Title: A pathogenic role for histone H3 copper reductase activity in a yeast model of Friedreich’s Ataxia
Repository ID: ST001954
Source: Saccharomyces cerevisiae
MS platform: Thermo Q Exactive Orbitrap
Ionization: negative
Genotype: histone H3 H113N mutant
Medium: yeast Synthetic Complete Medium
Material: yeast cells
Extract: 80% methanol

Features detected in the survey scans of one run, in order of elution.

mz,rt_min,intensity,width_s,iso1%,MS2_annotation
912.165,7.87,2.8e6,11,34,
794.156,7.87,2.7e6,11,-,
205.035,7.87,1.8e6,11,-,
104.034,7.91,2.3e7,8,-,
499.117,7.91,1.0e7,14,20,
171.077,7.91,6.4e6,20,7,
275.088,7.91,4.3e6,17,9,
152.534,7.91,3.6e6,8,-,
249.055,7.96,2.2e8,20,8,
231.044,7.96,1.9e6,20,9,
556.138,8.01,1.5e7,11,21,
438.119,8.01,2.8e6,11,-,
307.123,8.01,2.7e6,17,15,
188.083,8.01,1.8e6,14,-,
188.056,8.06,2.8e8,14,8,
146.044,8.06,1.3e8,11,-,
217.082,8.06,5.1e6,20,11,
214.048,8.06,3.2e6,20,-,
170.045,8.06,2.9e6,14,-,
144.066,8.06,2.6e6,14,-,
104.034,8.10,1.2e8,14,3,
74.023,8.10,9.6e6,14,-,
261.073,8.10,8.0e6,17,11,
306.091,8.10,5.8e6,22,-,
306.022,8.10,4.4e6,20,-,
306.100,8.10,2.5e6,22,-,
306.076,8.15,9.7e8,22,11,
613.160,8.15,7.0e7,17,24,
152.534,8.15,4.2e7,19,11,
272.089,8.15,4.4e6,22,15,
920.245,8.15,2.9e6,14,49,
76.519,8.15,2.5e6,19,-,
153.532,8.15,2.0e6,17,-,
146.091,8.19,1.4e7,25,-,
306.016,8.19,6.3e6,19,-,
306.062,8.19,4.0e6,19,-,
213.016,8.19,3.5e6,19,-,
306.217,8.19,3.2e6,17,-,
418.069,8.24,1.7e7,14,14,
78.958,8.24,4.8e6,14,-,
306.141,8.24,2.2e6,28,-,
146.026,8.28,2.9e7,19,-,
146.029,8.28,5.3e6,8,-,
146.059,8.28,4.2e6,19,-,
146.033,8.28,3.6e6,19,-,
146.045,8.33,3.8e9,19,6,
102.055,8.33,7.8e7,19,4,
174.087,8.33,5.6e7,22,6,
321.141,8.33,3.1e7,14,12,
110.984,8.33,3.0e7,19,1,
258.038,8.33,2.6e7,19,7,
286.081,8.33,1.8e7,14,6,
293.099,8.33,1.7e7,16,13,
147.042,8.33,1.5e7,19,-,
131.081,8.33,1.4e7,22,7,
349.184,8.33,5.6e6,14,-,
222.977,8.33,2.2e6,14,-,
128.034,8.38,1.9e8,25,5,
146.065,8.38,3.2e7,16,6,
146.040,8.38,2.9e7,19,-,
146.020,8.38,6.8e6,14,-,
146.060,8.38,6.1e6,14,-,
410.150,8.38,5.9e6,14,21,
146.068,8.38,5.1e6,22,-,
247.093,8.38,3.5e6,14,-,
259.093,8.38,2.4e6,11,-,
488.162,8.42,1.8e7,11,21,
145.997,8.42,1.3e7,25,8,
453.101,8.42,2.8e6,11,-,
177.033,8.42,1.9e6,45,-,
147.029,8.47,1.3e7,14,8,
200.056,8.47,3.2e6,20,-,
279.083,8.47,2.1e6,11,-,
283.105,8.47,1.7e6,14,-,
177.040,8.51,1.7e7,14,8,
162.040,8.51,1.0e7,23,6,
132.046,8.51,7.3e6,17,6,
159.029,8.51,2.9e6,14,-,
132.039,8.51,2.3e6,12,-,
247.039,8.51,2.3e6,14,-,
211.001,8.51,2.1e6,17,-,
71.012,8.51,2.0e6,12,-,
132.029,8.56,1.3e9,14,5,
474.146,8.56,4.4e7,12,19,
115.002,8.56,2.7e7,14,3,
88.039,8.56,2.5e7,14,2,
341.109,8.56,2.4e7,17,13,
114.018,8.56,9.7e6,12,-,
265.068,8.56,4.9e6,12,-,
133.026,8.56,4.5e6,14,-,
529.172,8.56,3.1e6,12,-,
466.086,8.56,2.7e6,12,-,
384.115,8.56,1.8e6,14,-,
287.050,8.56,1.7e6,12,-,
132.013,8.61,6.9e6,17,-,
304.044,8.61,1.8e6,12,19,
308.099,8.66,1.1e7,15,13,
171.005,8.66,6.4e6,12,4,
558.064,8.66,1.7e6,12,-,
117.018,8.71,4.7e7,17,-,
174.040,8.71,2.4e7,11,6,
309.076,8.71,1.0e7,14,10,
229.011,8.71,8.1e6,14,5,
274.104,8.71,4.9e6,20,10,
431.130,8.71,4.1e6,11,20,
166.014,8.76,1.3e7,14,8,
178.050,8.76,8.7e6,11,-,
203.067,8.76,7.9e6,14,7,
99.007,8.76,3.5e6,9,8,
298.093,8.76,2.9e6,11,11,
489.117,8.76,2.1e6,11,-,
117.018,8.80,5.4e8,11,5,
73.028,8.80,1.1e7,11,3,
323.028,8.80,9.6e6,14,10,
112.039,8.80,9.3e6,20,5,
190.017,8.80,8.3e6,20,-,
122.024,8.80,3.7e6,20,6,
606.074,8.85,6.0e7,14,20,
298.070,8.85,4.5e6,14,10,
168.990,8.90,1.4e7,14,3,
302.533,8.90,1.2e7,14,22,
426.022,8.90,1.2e7,14,11,
96.968,8.90,6.8e6,17,-,
258.038,8.90,3.4e6,14,7,
334.033,8.90,3.4e6,14,14,
360.016,8.90,3.3e6,11,-,
338.988,8.90,2.4e6,12,-,
870.179,8.90,2.2e6,14,32,
317.028,8.90,1.9e6,12,-,
147.029,8.95,4.9e7,17,5,
275.125,8.95,2.2e7,12,11,
202.119,8.95,4.9e6,14,9,
129.018,8.95,4.0e6,17,5,
263.097,9.00,3.1e7,23,13,
233.078,9.00,5.0e6,15,7,
230.125,9.00,3.2e6,12,9,
233.086,9.00,1.8e6,23,10,
281.108,9.05,2.2e7,18,12,
160.024,9.09,1.8e7,12,5,
229.011,9.09,4.3e6,15,5,
260.089,9.09,2.7e6,15,10,
266.088,9.09,2.6e6,15,9,
294.083,9.09,2.1e6,15,11,
221.060,9.14,6.8e7,15,7,
145.013,9.14,4.1e7,15,5,
101.023,9.14,1.0e7,15,4,
219.062,9.14,3.1e6,12,-,
179.055,9.19,2.1e7,18,6,
319.037,9.19,2.1e7,12,7,
405.156,9.19,1.9e6,18,15,
557.028,9.24,2.6e6,15,16,
277.033,9.24,2.4e6,12,-,
96.979,9.24,2.0e6,17,-,
417.014,9.24,2.0e6,12,-,
655.005,9.24,1.8e6,12,-,
194.946,9.29,3.7e8,12,0,
292.923,9.29,1.7e8,12,0,
176.935,9.29,8.5e7,12,0,
390.900,9.29,3.0e7,12,-,
488.877,9.29,5.3e6,12,-,
404.053,9.29,4.1e6,20,10,
96.958,9.29,3.5e6,12,-,
333.059,9.29,2.8e6,15,11,
98.973,9.29,2.7e6,15,-,
96.978,9.29,2.3e6,9,-,
158.924,9.29,2.3e6,15,-,
96.994,9.29,1.9e6,15,-,
96.972,9.29,1.8e6,15,-,
96.943,9.29,1.7e6,15,-,
96.979,9.34,2.9e6,14,-,
194.977,9.34,2.0e6,15,-,
96.993,9.34,1.9e6,17,-,
96.959,9.34,1.9e6,15,-,
454.976,9.34,1.7e6,14,-,
96.942,9.34,1.7e6,14,-,
133.013,9.39,1.3e8,8,6,
78.958,9.39,2.2e7,11,-,
259.022,9.39,9.9e6,23,7,
356.999,9.39,5.8e6,17,7,
377.150,9.39,2.5e6,17,15,
230.991,9.39,2.3e6,17,5,
198.016,9.43,1.9e6,14,-,
115.003,9.48,1.3e7,17,3,
274.141,9.48,1.9e6,14,12,
275.022,9.48,1.8e6,14,-,
178.050,9.58,5.2e7,15,-,
298.093,9.58,1.8e7,15,14,
396.070,9.58,6.7e6,15,13,
494.047,9.58,3.3e6,15,14,
341.099,9.58,3.1e6,15,16,
432.114,9.58,1.9e6,12,17,
136.039,9.63,2.0e6,27,7,
189.051,9.73,2.0e6,15,7,
289.115,9.78,5.5e6,12,9,Argininosuccinic acid; C10H18N4O6 [M-H]-
565.047,9.83,3.9e7,15,17,
282.020,9.83,3.2e6,15,17,
402.995,9.93,1.8e7,12,10,
350.103,9.93,7.5e6,12,14,
505.988,9.93,5.8e6,15,11,
175.035,9.98,3.7e6,15,5,
362.051,9.98,2.0e6,15,11,
259.022,10.08,5.9e7,15,7,
519.052,10.08,4.8e6,12,14,
445.015,10.08,3.6e6,12,11,
356.999,10.08,3.3e6,15,7,
317.099,10.08,2.3e6,15,13,
91.039,10.13,2.8e6,53,-,
341.109,10.18,1.7e7,12,13,
439.086,10.18,1.7e6,16,14,
184.985,10.23,1.8e7,19,3,
370.978,10.23,1.0e7,16,7,
527.102,10.23,2.3e6,13,17,
402.011,10.28,2.3e6,16,9,
168.980,10.39,2.2e6,13,-,
205.035,10.44,3.7e6,15,7,
611.144,10.59,2.8e7,12,26,
305.069,10.59,1.1e7,12,24,
264.942,10.64,1.1e7,9,-,
709.112,10.64,5.0e6,9,25,
166.974,10.64,3.8e6,12,4,
194.927,10.69,3.8e8,16,0,
96.959,10.69,3.6e8,16,0,
195.926,10.69,5.6e6,16,-,
554.123,10.69,3.5e6,16,21,
176.916,10.69,3.2e6,12,-,
97.958,10.69,3.0e6,16,-,
276.558,10.69,2.1e6,16,23,
652.090,10.69,1.9e6,16,22,
96.948,10.75,3.2e6,16,-,
96.962,10.75,2.3e6,16,-,
194.897,10.75,2.3e6,16,-,
194.954,10.75,2.1e6,12,-,
194.936,10.75,2.1e6,12,-,
96.961,10.75,1.7e6,16,-,
96.956,10.80,1.8e6,16,-,
131.081,10.85,1.4e7,16,5,
275.017,10.85,4.5e6,16,7,
372.985,10.85,2.3e6,13,9,
288.987,10.85,1.8e6,16,5,
482.961,10.95,6.1e6,16,11,
504.930,10.95,1.8e6,16,20,
191.019,11.01,1.6e8,19,7,
173.008,11.01,2.1e7,25,7,
129.018,11.01,6.6e6,25,5,
111.008,11.01,5.5e6,19,5,
230.999,11.01,1.9e6,16,11,
338.988,11.17,2.6e6,16,7,
604.070,11.17,2.3e6,13,19,
205.035,11.22,7.6e6,16,7,
121.040,11.58,2.0e6,36,7,
146.045,11.63,7.3e6,33,5,
96.968,11.63,3.5e6,65,-,
132.029,11.63,2.9e6,18,-,
304.061,11.63,1.9e6,15,10,
154.061,11.68,1.7e7,39,6,
306.076,11.68,1.6e7,39,10,
145.049,11.68,2.2e6,14,-,
145.077,11.73,7.7e6,17,8,
145.142,11.73,4.1e6,14,6,
96.968,11.73,3.4e6,12,-,
145.092,11.78,8.7e6,21,-,
145.050,11.78,5.7e6,21,7,
145.118,11.78,5.0e6,21,5,
145.089,11.78,3.1e6,18,-,
145.114,11.78,2.7e6,21,9,
166.053,11.78,1.9e6,79,-,
313.185,11.78,1.6e6,24,-,
145.097,11.83,1.3e9,18,6,
291.203,11.83,9.2e6,18,13,
146.094,11.83,8.1e6,21,6,
173.092,11.83,3.2e6,18,9,
145.091,11.87,9.1e6,18,-,
145.051,11.87,5.4e6,15,7,
145.145,11.87,3.7e6,18,7,
145.087,11.87,1.9e6,18,-,
145.078,11.92,1.0e7,24,5,
96.968,11.92,3.2e6,15,-,
173.162,12.22,2.6e6,17,-,
173.111,12.27,3.8e6,24,-,
173.130,12.27,3.6e6,17,6,
173.110,12.27,2.1e6,24,-,
173.103,12.32,6.2e8,20,6,
347.216,12.32,9.8e7,17,12,C12H27N8O4-
521.327,12.32,5.4e7,14,21,
131.081,12.32,3.8e7,24,5,
695.439,12.32,2.0e7,14,30,
174.101,12.32,8.7e6,24,22,
869.551,12.32,4.9e6,14,37,
156.077,12.32,4.7e6,20,6,
583.328,12.32,4.1e6,17,24,
173.127,12.36,3.1e6,15,7,
173.077,12.41,3.1e6,18,10,
191.019,12.87,4.3e6,71,6,
91.039,13.75,2.1e6,20,-,
91.039,14.25,2.0e6,34,-,
238.891,14.25,1.7e6,13,-,
166.053,14.36,1.7e6,201,-,
116.927,14.69,2.0e6,138,-,
91.039,15.42,1.8e6,13,-,
100.984,15.81,4.0e6,20,-,
72.968,15.81,1.8e6,10,-,
138.940,15.87,4.0e6,16,-,
182.931,15.87,2.8e6,16,-,
200.941,15.87,1.8e6,16,-,
220.887,15.92,7.9e6,16,-,
276.853,15.92,2.8e6,19,-,
320.843,15.92,2.2e6,19,-,
358.799,15.98,2.0e6,19,-,
154.914,16.02,3.3e7,15,-,
139.974,16.02,2.0e7,38,-,
301.828,16.02,7.7e6,25,4,
401.784,16.02,4.7e6,25,-,
156.912,16.02,4.1e6,31,-,
357.794,16.02,2.6e6,25,-,
179.910,16.02,2.2e6,31,-,
363.828,16.02,2.1e6,25,-,
141.954,16.02,1.9e6,25,-,
219.882,16.02,1.8e6,31,-,
525.706,16.02,1.7e6,22,42,
236.861,16.07,1.1e8,28,2,
116.958,16.07,1.0e8,35,1,
160.948,16.07,7.0e7,31,2,
198.905,16.07,6.4e7,35,2,
336.817,16.07,4.2e7,25,4,
436.773,16.07,2.2e7,25,5,
298.861,16.07,2.2e7,28,4,
292.828,16.07,2.0e7,25,2,
216.915,16.07,1.9e7,31,2,
374.773,16.07,1.4e7,25,4,
254.872,16.07,1.2e7,28,3,
474.729,16.07,9.9e6,25,9,
536.730,16.07,9.8e6,25,11,
398.818,16.07,9.6e6,28,5,
260.906,16.07,8.9e6,35,4,
512.685,16.07,5.9e6,25,5,
636.686,16.07,5.8e6,25,12,
574.686,16.07,5.4e6,22,36,
674.642,16.07,5.2e6,22,25,
172.925,16.07,5.1e6,31,-,
430.739,16.07,5.1e6,25,4,
612.641,16.07,3.2e6,22,13,
712.598,16.07,2.6e6,22,20,
498.774,16.07,2.5e6,25,8,
392.784,16.07,2.2e6,25,-,
736.643,16.07,2.2e6,22,23,
598.730,16.07,2.1e6,25,11,
524.707,16.07,1.7e6,22,-,
240.857,16.07,1.7e6,28,-,
650.597,16.07,1.7e6,22,-,
72.968,16.12,1.8e7,22,-,
95.984,16.12,1.6e7,35,2,
177.931,16.12,2.2e6,31,-,
360.862,16.12,1.9e6,28,-,
317.823,16.12,1.8e6,25,-,
91.039,17.31,1.8e6,52,-,
91.039,17.60,1.8e6,17,-,
91.039,19.17,1.7e6,17,-,
91.039,20.16,1.7e6,55,-,
91.039,20.76,1.7e6,26,-,
91.039,22.16,1.7e6,68,-,
91.039,22.86,1.8e6,42,-,
283.264,22.97,3.7e6,19,19,
